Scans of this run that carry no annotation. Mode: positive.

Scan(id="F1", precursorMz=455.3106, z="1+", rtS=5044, mz_array=[437.3383, 395.2181, 373.1514, 397.3062, 438.4959, 371.1755, 329.2952, 315.2261, 323.2680, 367.2665, 381.2348, 325.2697, 267.2323, 370.1170, 359.0602, 209.0876, 396.1784, 411.3163, 349.0002, 377.3393, 283.1827, 353.2408, 309.1763, 419.3102, 281.2236, 269.1045, 341.2718, 311.2527, 374.1992, 301.3452, 339.2685, 251.1958, 297.1825, 337.3282, 225.1411, 413.2280], intensity_array=[100, 65, 36, 32, 28, 25, 23, 19, 19, 18, 17, 14, 13, 12, 12, 12, 12, 11, 10, 10, 10, 9, 8, 8, 8, 8, 7, 7, 6, 6, 6, 6, 6, 5, 5, 5])

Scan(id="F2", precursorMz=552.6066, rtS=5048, mz_array=[535.5022, 534.5241, 496.2734, 296.3058, 470.3615, 493.4114, 495.2182, 494.3062, 492.4438, 467.2525, 471.1886, 313.2433, 352.3612, 297.3162, 517.4052, 270.2155, 468.0937, 497.3546, 478.5085, 491.4951, 516.5245, 371.1100], intensity_array=[100, 77, 73, 30, 28, 23, 18, 14, 14, 13, 11, 11, 10, 9, 6, 6, 6, 6, 5, 5, 4, 4])

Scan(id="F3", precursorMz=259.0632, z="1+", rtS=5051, mz_array=[216.9982, 241.0435, 156.9463, 240.2271, 176.9933, 242.1937, 213.2619, 149.0512, 215.1916, 199.1537, 203.1201, 216.2228, 151.0226, 161.0170, 137.0481, 198.2062, 171.1180, 249.2220, 189.2105, 175.1508, 119.0078, 95.0219, 193.1531, 150.1271, 162.9806, 121.0012, 159.0776, 138.1698, 231.2071, 81.0783], intensity_array=[100, 86, 67, 30, 23, 23, 18, 18, 18, 17, 13, 12, 10, 9, 8, 8, 8, 7, 7, 6, 6, 6, 6, 5, 5, 5, 5, 5, 4, 4])

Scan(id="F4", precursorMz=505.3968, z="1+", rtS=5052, mz_array=[487.4909, 445.1710, 497.1420, 488.4994, 447.3024, 423.0628, 446.3069, 443.3355, 469.3763, 459.5316, 417.4716, 431.3963, 448.1373, 305.1638, 387.2277, 496.2031, 461.3524, 463.1098, 424.1222, 407.3472, 467.2669, 311.2653], intensity_array=[100, 50, 32, 28, 21, 15, 11, 11, 10, 9, 9, 7, 7, 7, 6, 6, 6, 6, 5, 5, 5, 4])

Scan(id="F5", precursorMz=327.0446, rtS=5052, mz_array=[266.9852, 224.9780, 267.0072, 223.9939, 266.0047, 249.9730, 98.9836, 267.9924], intensity_array=[100, 35, 27, 21, 13, 11, 9, 7])

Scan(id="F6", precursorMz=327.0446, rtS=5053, mz_array=[267.0324, 309.3071, 251.0845, 245.0764, 197.1336, 285.2604, 308.3314, 133.0010, 137.0481, 310.3241, 253.1038, 266.1238, 183.0565, 269.1863, 291.2551, 123.0486], intensity_array=[100, 30, 27, 11, 8, 7, 7, 7, 6, 6, 6, 5, 5, 5, 5, 4])

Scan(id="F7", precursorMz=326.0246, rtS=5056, mz_array=[266.0300, 308.2791, 266.9879, 307.2213, 309.2381, 265.0025, 268.1423, 241.0940, 193.1441, 233.1809], intensity_array=[100, 42, 32, 23, 13, 11, 5, 5, 5, 5])

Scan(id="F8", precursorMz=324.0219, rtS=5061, mz_array=[306.2453, 264.0784, 265.0224, 305.2359, 307.2436, 282.1543, 263.1259, 266.0742, 239.0483, 288.3608, 235.0941, 179.9698, 180.9479, 179.0454, 175.0632, 280.2129, 209.1551, 296.2838, 193.0870, 295.2594, 278.1795, 223.0884, 262.2932, 249.1992, 267.0011, 289.1528, 268.2570, 236.2382, 261.1490, 246.9458, 222.1090], intensity_array=[100, 72, 63, 48, 24, 21, 18, 18, 15, 13, 12, 11, 11, 11, 9, 9, 9, 8, 8, 8, 8, 7, 6, 6, 6, 5, 5, 5, 5, 4, 4])

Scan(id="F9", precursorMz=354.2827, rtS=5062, mz_array=[102.9712, 175.0152, 337.2753, 336.1470, 294.1302, 295.0835], intensity_array=[100, 56, 34, 26, 8, 5])

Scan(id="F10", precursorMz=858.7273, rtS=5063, mz_array=[183.9817, 840.7136, 799.0376, 800.8790, 799.7637, 773.5684, 841.6437, 602.5453, 797.9500, 784.8459, 740.6719, 594.6619, 776.4368, 717.7202, 774.2578, 817.0450, 755.1626, 573.2709], intensity_array=[100, 32, 12, 12, 9, 9, 8, 8, 6, 6, 6, 5, 5, 5, 5, 5, 4, 4])

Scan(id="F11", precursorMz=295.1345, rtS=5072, mz_array=[277.1734, 237.0319, 235.1296, 179.0385, 278.1125, 123.0367, 253.1408, 259.1792, 207.0979, 267.2267, 213.0013, 181.0730, 249.1975, 157.0065, 233.2153, 254.0299, 137.0864, 221.1240, 189.8307, 265.8803, 149.1496, 193.1748, 276.3335, 252.0121, 251.2871], intensity_array=[100, 43, 39, 21, 18, 16, 13, 12, 12, 8, 6, 6, 6, 5, 5, 5, 5, 5, 5, 5, 5, 4, 4, 4, 4])

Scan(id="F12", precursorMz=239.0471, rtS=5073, mz_array=[178.9885, 196.0256, 221.1476, 197.0410, 195.0042, 222.1236, 182.1556, 193.1595, 133.1022, 203.2069, 181.0796, 124.1079, 178.1559], intensity_array=[100, 69, 53, 50, 31, 14, 10, 8, 7, 6, 5, 5, 5])

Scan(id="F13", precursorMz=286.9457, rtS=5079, mz_array=[104.9918, 177.0669], intensity_array=[100, 16])

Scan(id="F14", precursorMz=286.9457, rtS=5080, mz_array=[104.9457, 269.2457, 227.0564, 205.0920, 229.0158, 177.0378, 270.2133, 268.2109, 212.9998, 243.0895, 244.2507, 245.1125, 240.9594, 137.0691, 155.0566], intensity_array=[100, 42, 21, 16, 15, 14, 13, 13, 9, 8, 6, 5, 5, 5, 5])

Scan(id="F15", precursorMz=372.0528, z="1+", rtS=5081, mz_array=[228.9007, 315.0099, 104.9918, 314.0016], intensity_array=[100, 32, 7, 5])

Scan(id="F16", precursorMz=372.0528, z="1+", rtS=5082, mz_array=[313.9946, 315.0300, 287.0177, 290.0711, 354.3806, 355.3035, 290.9734], intensity_array=[100, 11, 9, 8, 8, 8, 6])

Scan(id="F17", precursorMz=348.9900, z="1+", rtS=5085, mz_array=[331.2299, 289.2074, 266.9719, 291.1060, 304.8116, 261.0401, 332.2655, 340.4194, 330.3021, 186.9532, 177.1597, 305.9944, 285.1972, 275.1824, 193.0986, 209.0728, 307.1426, 191.0965, 123.0263, 247.2590, 205.1150, 277.2062, 109.0240], intensity_array=[100, 23, 22, 19, 10, 10, 9, 9, 8, 8, 7, 7, 6, 5, 5, 5, 5, 5, 5, 4, 4, 4, 4])

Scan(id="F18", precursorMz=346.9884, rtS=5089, mz_array=[329.1890, 287.1331, 305.0248, 186.9030, 289.1248, 264.9138, 319.2628, 330.3201, 262.9732, 221.0630, 285.2070, 219.2470, 301.2717, 135.0422, 262.1328, 291.2361, 259.1271, 193.2075, 281.1647, 261.1031, 207.1475, 249.0377, 151.0595, 162.9285, 232.2632, 288.1870, 315.0631, 190.8773, 258.2181, 274.2988, 185.0791, 122.9386, 275.1323, 209.2412, 306.1080, 331.1140], intensity_array=[100, 31, 30, 26, 19, 15, 12, 11, 10, 10, 10, 9, 9, 9, 9, 9, 8, 8, 7, 6, 6, 6, 6, 6, 5, 5, 5, 5, 5, 5, 5, 5, 5, 4, 4, 4])

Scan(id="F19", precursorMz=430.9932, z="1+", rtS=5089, mz_array=[98.9836, 311.2934, 104.9918, 312.2961, 208.9521, 210.9485], intensity_array=[100, 71, 29, 14, 11, 7])

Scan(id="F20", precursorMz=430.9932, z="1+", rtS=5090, mz_array=[320.8740, 311.2573, 318.9260, 348.9954, 413.3026, 371.1171, 373.1816, 104.8835, 312.2555, 343.1777, 237.0746, 414.2785, 369.9041, 208.9729, 387.1993, 388.3163, 389.2349, 372.2837, 395.2806, 325.2611, 259.0887, 210.9555, 385.3110, 347.0569, 357.3035, 299.0964, 355.1588, 261.1594, 269.0637, 361.2131, 272.8417, 205.0718, 346.2383, 319.9232, 327.0048, 301.0351], intensity_array=[100, 78, 73, 63, 48, 37, 37, 23, 22, 19, 17, 16, 16, 13, 12, 10, 10, 10, 10, 9, 7, 7, 6, 6, 6, 6, 6, 6, 6, 6, 5, 5, 5, 5, 5, 4])

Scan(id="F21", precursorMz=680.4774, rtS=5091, mz_array=[662.5613, 663.4708, 624.4797, 622.4808, 620.4705, 621.1903, 595.2917, 623.3165, 598.3020, 645.3517, 596.1027, 561.5616, 638.5347, 351.3024, 618.3774, 599.1887, 606.4635, 520.1365, 592.5854, 537.3279, 445.3245, 563.4388, 560.5764, 554.8135, 506.4703, 664.5524, 548.7151, 564.4551, 603.3643, 556.3447, 499.3113, 391.3488, 619.4916, 575.3900, 636.5316, 487.3471], intensity_array=[100, 54, 45, 34, 32, 25, 25, 23, 21, 21, 12, 10, 9, 8, 7, 7, 7, 7, 6, 6, 6, 6, 6, 5, 5, 5, 5, 5, 5, 5, 5, 5, 5, 4, 4, 4])

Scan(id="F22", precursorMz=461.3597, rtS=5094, mz_array=[149.0229, 255.1183, 179.0266, 387.1527, 207.9605, 391.7982, 256.0630, 320.9796, 353.2160, 306.3441, 195.0974, 403.3578, 304.7527, 174.9909, 104.9921, 336.7961, 174.0236], intensity_array=[100, 12, 10, 8, 7, 7, 7, 7, 6, 6, 6, 6, 6, 6, 5, 5, 5])

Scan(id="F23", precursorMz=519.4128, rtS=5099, mz_array=[501.4528, 459.2538, 502.5033, 461.2959, 445.3249, 477.3357, 434.1714, 437.2866, 431.4637, 475.3714, 483.3272, 436.6841, 435.0679, 484.3650, 503.3833, 355.0325, 313.1881, 438.1132, 349.1526, 462.2694, 443.3567, 345.2207, 415.4667, 473.3770, 457.4725, 478.2962, 412.9607, 325.2245, 430.4595, 311.2759, 253.1875, 491.4842, 447.4235, 333.2558, 375.8661, 418.3495], intensity_array=[100, 35, 24, 24, 14, 14, 13, 10, 10, 9, 9, 8, 8, 7, 7, 7, 6, 6, 6, 6, 5, 5, 5, 5, 5, 5, 5, 5, 5, 5, 4, 4, 4, 4, 4, 4])

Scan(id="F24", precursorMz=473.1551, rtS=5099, mz_array=[417.2177, 195.0355, 237.0822, 361.1548, 104.9912, 103.0746, 116.9677, 123.0419, 227.0438, 267.1170, 277.9475, 332.8021, 455.3477], intensity_array=[100, 71, 55, 27, 11, 8, 7, 5, 4, 4, 4, 4, 4])

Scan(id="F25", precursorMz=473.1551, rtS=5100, mz_array=[237.0376, 417.2133, 455.3459, 415.3042, 413.2554, 454.3458, 195.0484, 388.1529, 456.3194, 414.2704, 391.2010, 288.8373, 437.2637, 412.2802, 385.2759], intensity_array=[100, 67, 31, 16, 14, 9, 8, 7, 6, 6, 5, 5, 5, 5, 5])

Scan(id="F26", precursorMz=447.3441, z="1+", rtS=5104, mz_array=[289.0741, 141.0252, 307.1359, 85.0105, 99.0338, 429.3096, 148.8830], intensity_array=[100, 82, 41, 25, 21, 8, 7])

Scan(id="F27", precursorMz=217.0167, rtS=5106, mz_array=[157.0206, 199.1381, 173.0182, 155.0488, 175.1326, 111.0089, 115.0034, 59.0646, 157.9402, 159.0827, 189.0796, 161.0501, 129.0303, 174.0828, 155.9692, 134.9321, 198.1060], intensity_array=[100, 57, 49, 34, 17, 14, 11, 10, 10, 9, 9, 8, 7, 7, 6, 6, 4])

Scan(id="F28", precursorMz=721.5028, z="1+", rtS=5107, mz_array=[703.7462, 661.5279, 703.0084, 639.4003, 704.5792, 663.4984, 636.3032, 605.5356, 184.0943, 660.9028, 423.2458, 575.3462, 662.4325, 533.6852, 633.5912, 438.4835, 678.6115, 677.7205, 647.5649, 580.3015, 713.0566, 523.5973, 597.7668, 602.8422, 679.6600, 623.7612, 689.4996, 637.1820, 469.3464, 463.5214, 513.5380, 685.7300, 559.5186, 606.8826, 617.4430, 677.0276], intensity_array=[100, 72, 43, 35, 34, 32, 27, 20, 18, 18, 16, 16, 16, 15, 14, 14, 13, 12, 12, 12, 12, 12, 11, 11, 11, 11, 11, 11, 11, 11, 11, 10, 10, 10, 10, 10])

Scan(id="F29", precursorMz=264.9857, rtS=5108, mz_array=[222.9759, 264.9860, 223.9774, 247.2412, 221.9919], intensity_array=[100, 79, 21, 8, 8])

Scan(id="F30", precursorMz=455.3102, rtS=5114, mz_array=[437.3428, 395.2376, 373.0841, 371.0971, 315.1725, 329.2445, 381.3424, 397.2445, 325.2722, 367.2143, 323.1935, 411.2833, 413.3236, 419.2421, 359.0599, 281.1240, 438.3820, 209.1177, 309.2588, 370.1771, 396.2138, 273.2164, 398.2947, 239.1252, 374.0542, 195.0532, 267.1284, 251.1512, 225.1797, 409.3257, 412.0324, 253.1581, 211.1471, 341.1183, 423.6899, 311.1943], intensity_array=[100, 58, 45, 36, 32, 26, 23, 22, 21, 20, 18, 15, 13, 13, 12, 12, 12, 12, 11, 11, 11, 10, 9, 8, 8, 8, 8, 7, 7, 7, 7, 6, 6, 6, 6, 5])

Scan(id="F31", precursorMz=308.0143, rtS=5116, mz_array=[290.2377, 267.0210, 291.2744, 248.2157, 250.2080, 178.0855, 252.1353, 249.2488, 223.2348, 179.1395, 168.0755, 265.1729, 272.2079, 266.2055, 251.2960, 197.2461, 226.0545, 244.2247, 209.0527, 221.1339, 123.9665, 262.2842, 138.1508, 150.1801, 223.9419, 245.2812, 263.1230, 210.2381, 219.1068, 180.9981, 280.3046, 214.0974, 204.0344, 264.2064, 142.0947, 195.1315], intensity_array=[100, 79, 69, 35, 27, 21, 18, 17, 16, 14, 12, 11, 11, 10, 10, 9, 9, 8, 8, 8, 7, 7, 7, 7, 6, 6, 6, 6, 6, 6, 6, 6, 5, 5, 5, 5])

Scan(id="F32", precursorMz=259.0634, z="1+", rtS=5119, mz_array=[217.0183, 241.1089, 156.8634, 240.2016, 242.1326, 176.9865, 199.1866, 201.0480, 215.1017, 203.1002, 147.0862, 197.2164, 159.1832, 200.0609, 99.0735, 114.9132], intensity_array=[100, 52, 47, 26, 25, 21, 20, 14, 12, 11, 9, 6, 6, 5, 4, 4])

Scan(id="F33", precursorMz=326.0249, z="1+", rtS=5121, mz_array=[266.9857, 224.9781, 223.9940, 267.0098, 249.9732, 266.0044, 98.9836, 267.9919, 233.0361], intensity_array=[100, 59, 29, 22, 15, 13, 12, 7, 4])

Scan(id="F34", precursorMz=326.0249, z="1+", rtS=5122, mz_array=[267.0545, 309.2244, 251.0951, 245.0800, 197.0760, 253.2819, 308.3282, 285.2037, 269.1774, 239.2319, 221.2343, 136.9984, 133.0451, 175.0260, 122.9825, 266.1785, 310.2635], intensity_array=[100, 31, 28, 13, 11, 10, 7, 6, 6, 5, 5, 5, 5, 5, 4, 4, 4])

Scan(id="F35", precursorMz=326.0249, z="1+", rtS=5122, mz_array=[266.9883, 224.9780, 266.0050, 223.9774, 222.9929], intensity_array=[100, 74, 38, 15, 6])

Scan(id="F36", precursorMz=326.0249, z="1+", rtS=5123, mz_array=[266.0279, 308.3200, 267.0240, 307.3112, 309.2952, 268.1341, 241.1198, 193.1745, 263.1581, 290.2856], intensity_array=[100, 37, 28, 24, 13, 9, 5, 5, 5, 4])

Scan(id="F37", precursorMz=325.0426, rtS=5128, mz_array=[265.0442, 307.2954, 266.0180, 267.1638, 306.2753, 279.2522, 308.2831, 237.2305, 289.2747, 242.9163, 181.1436, 283.2482, 263.2081, 207.1191, 251.1815, 264.1053], intensity_array=[100, 87, 25, 22, 15, 14, 12, 10, 7, 7, 7, 6, 6, 5, 4, 4])

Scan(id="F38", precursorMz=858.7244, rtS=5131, mz_array=[184.0013, 840.7505, 800.7050, 773.3666, 798.7943, 799.6371, 841.6998, 776.8184, 801.6214, 602.5594, 574.4082, 815.7172, 827.3710, 715.7720, 658.5932, 573.1762], intensity_array=[100, 23, 15, 14, 14, 13, 12, 7, 6, 6, 6, 6, 5, 5, 5, 4])

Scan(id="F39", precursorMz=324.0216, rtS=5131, mz_array=[264.9861, 222.9757, 264.0023], intensity_array=[100, 57, 37])

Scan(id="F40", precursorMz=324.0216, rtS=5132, mz_array=[306.2441, 265.0619, 264.0690, 305.2892, 307.2082, 266.1087, 239.0982, 179.0439, 287.2307, 180.0793, 277.1580, 267.1162, 235.2026, 209.0568, 193.1626, 262.3240, 281.3339, 268.2420, 282.1126, 280.2414, 242.1866], intensity_array=[100, 65, 54, 46, 27, 26, 19, 13, 12, 11, 9, 8, 8, 7, 7, 7, 7, 6, 5, 5, 4])

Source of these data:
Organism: Homo sapiens
Mass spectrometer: LTQ Orbitrap Velos
Treatment: icMERS-CoV infection
Method: lipidomics, positive mode
Material: Calu-3 2B4 cells
Time: 24 hours
Dataset: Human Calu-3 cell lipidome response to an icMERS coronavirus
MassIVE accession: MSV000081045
